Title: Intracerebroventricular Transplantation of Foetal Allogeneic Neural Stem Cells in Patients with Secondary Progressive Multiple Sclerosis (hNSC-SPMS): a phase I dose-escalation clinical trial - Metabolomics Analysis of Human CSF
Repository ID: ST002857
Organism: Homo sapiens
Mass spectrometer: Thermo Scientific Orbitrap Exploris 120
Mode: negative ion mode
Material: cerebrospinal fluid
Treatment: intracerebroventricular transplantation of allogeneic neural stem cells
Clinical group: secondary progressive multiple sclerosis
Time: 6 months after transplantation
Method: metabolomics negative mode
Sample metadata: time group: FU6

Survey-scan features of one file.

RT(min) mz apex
0.63 837.507 1.3e5
0.63 497.659 1.1e5
0.63 204.034 9.9e4
0.63 426.988 7.4e4
0.64 423.074 2.6e5
0.64 836.009 2.3e5
0.64 498.325 1.6e5
0.64 783.672 1.6e5
0.64 245.114 1.5e5
0.64 648.128 1.5e5
0.64 632.205 1.4e5
0.64 835.343 1.3e5
0.64 640.998 1.3e5
0.64 307.115 1.3e5
0.64 393.278 1.0e5
0.64 177.041 9.9e4
0.64 804.002 9.8e4
0.64 229.012 6.6e4
0.64 873.342 6.2e4
0.64 171.006 7.4e5
0.64 365.246 2.9e5
0.64 72.943 2.9e5
0.64 259.013 2.8e5
0.64 170.829 2.3e5
0.64 230.067 2.1e5
0.64 782.341 2.0e5
0.64 696.664 1.8e5
0.64 396.115 1.7e5
0.64 89.970 1.6e5
0.64 248.023 1.5e5
0.64 197.022 1.4e5
0.64 560.141 1.2e5
0.64 838.671 1.2e5
0.64 289.115 1.1e5
0.64 785.669 9.8e4
0.64 551.993 9.4e4
0.64 501.087 8.6e4
0.64 659.331 8.5e4
0.64 513.995 8.5e4
0.64 329.483 7.4e4
0.65 166.837 1.3e6
0.65 168.832 1.2e6
0.65 497.093 8.5e5
0.65 309.102 5.8e5
0.65 571.112 5.4e5
0.65 70.946 3.8e5
0.65 140.976 3.8e5
0.65 142.973 3.5e5
0.65 838.006 3.5e5
0.65 195.976 3.3e5
0.65 87.973 2.5e5
0.65 193.979 2.3e5
0.65 694.667 2.1e5
0.65 695.999 1.9e5
0.65 80.975 1.7e5
0.65 296.038 1.3e5
0.65 874.006 1.3e5
0.65 697.330 1.1e5
0.65 785.003 1.1e5
0.65 103.004 1.0e5
0.65 353.060 1.0e5
0.65 236.068 6.2e4
0.65 148.864 1.2e6
0.65 105.019 8.6e5
0.65 720.150 8.1e4
0.65 262.784 1.0e6
0.65 204.825 1.0e6
0.65 154.934 7.1e5
0.65 182.947 7.0e5
0.65 645.130 3.4e5
0.65 168.914 1.8e5
0.65 160.842 1.5e5
0.66 390.709 9.2e5
0.66 332.751 9.1e5
0.67 284.775 1.0e6
0.67 286.772 8.3e5
0.67 192.988 5.3e5
0.67 108.902 4.8e5
0.67 124.991 8.9e5
0.67 205.018 5.8e5
0.67 260.979 4.5e5
0.68 200.973 1.0e6
0.68 275.054 2.8e5
0.68 201.071 2.0e5
0.68 143.021 1.3e6
0.68 485.003 1.2e6
0.68 772.997 1.2e6
0.68 797.042 1.2e6
0.68 676.978 8.4e5
0.68 267.046 7.3e5
0.68 349.049 7.2e5
0.68 219.046 6.9e5
0.68 402.974 6.5e5
0.68 320.971 6.2e5
0.68 431.052 5.7e5
0.68 523.002 5.4e5
0.68 213.049 4.9e5
0.68 830.954 4.0e5
0.68 120.032 3.8e5
0.69 403.083 1.3e6
0.69 701.023 1.2e6
0.69 358.995 9.2e5
0.69 325.125 9.2e5
0.69 391.071 8.6e5
0.69 309.068 8.3e5
0.69 473.074 7.3e5
0.69 211.082 7.2e5
0.69 440.999 6.2e5
0.69 235.020 6.1e5
0.69 187.038 6.1e5
0.69 118.051 5.3e5
0.69 724.984 5.2e5
0.69 159.030 4.4e5
0.69 200.054 3.6e5
0.69 806.987 2.9e5
0.69 194.989 2.9e5
0.69 307.065 2.7e5
0.69 221.067 2.3e5
0.69 104.035 2.1e5
0.69 222.062 2.0e5
0.69 88.040 1.1e6
0.69 197.032 9.8e5
0.69 821.003 7.8e5
0.69 343.062 6.4e5
0.69 276.992 5.6e5
0.69 376.071 5.2e5
0.69 317.023 4.1e5
0.69 903.007 3.8e5
0.69 74.025 3.6e5
0.69 589.072 3.2e5
0.69 495.056 2.2e5
0.69 836.975 2.0e5
0.69 297.119 8.6e5
0.69 121.051 7.0e5
0.69 154.062 6.4e5
0.69 425.065 2.2e5
0.70 199.059 1.3e6
0.70 249.047 2.2e5
0.70 165.077 1.0e6
0.70 83.014 8.0e5
0.70 201.035 7.2e5
0.70 362.081 6.2e5
0.70 419.018 6.0e5
0.70 245.064 5.2e5
0.70 73.030 5.1e5
0.70 233.078 4.6e5
0.70 501.022 4.0e5
0.70 157.087 3.7e5
0.70 167.044 2.5e5
0.70 135.066 2.4e5
0.70 398.988 2.2e5
0.70 635.015 1.9e5
0.70 171.103 1.7e5
0.71 191.020 9.4e5
0.71 197.043 8.1e5
0.71 353.073 7.5e5
0.71 241.012 6.1e5
0.71 219.015 5.5e5
0.71 194.991 5.5e5
0.71 673.028 2.5e5
0.71 754.995 2.2e5
0.71 183.028 2.0e5
0.71 256.236 1.1e5
0.71 467.011 5.7e5
0.71 164.072 5.6e5
0.71 567.027 4.4e5
0.71 577.010 3.1e5
0.71 649.030 3.0e5
0.71 731.033 2.5e5
0.71 672.991 2.4e5
0.71 592.028 2.3e5
0.71 525.017 2.1e5
0.71 316.985 1.9e5
0.71 288.989 1.9e5
0.71 549.014 1.9e5
0.71 654.979 1.8e5
0.71 464.959 1.5e5
0.71 130.944 1.4e5
0.72 303.005 1.3e6
0.72 495.006 8.3e5
0.72 778.992 7.4e5
0.72 642.981 6.7e5
0.72 681.963 5.7e5
0.72 124.002 3.8e5
0.72 764.976 3.1e5
0.72 370.992 3.0e5
0.72 246.075 2.7e5
0.72 658.976 2.6e5
0.72 429.023 2.4e5
0.72 428.977 2.1e5
0.72 590.941 1.7e5
0.72 479.978 1.6e5
0.72 836.998 1.5e5
0.72 649.988 1.5e5
0.72 560.978 1.2e6
0.72 314.969 7.9e5
0.72 600.971 5.7e5
0.72 436.964 5.1e5
0.72 607.472 4.6e5
0.72 594.990 4.2e5
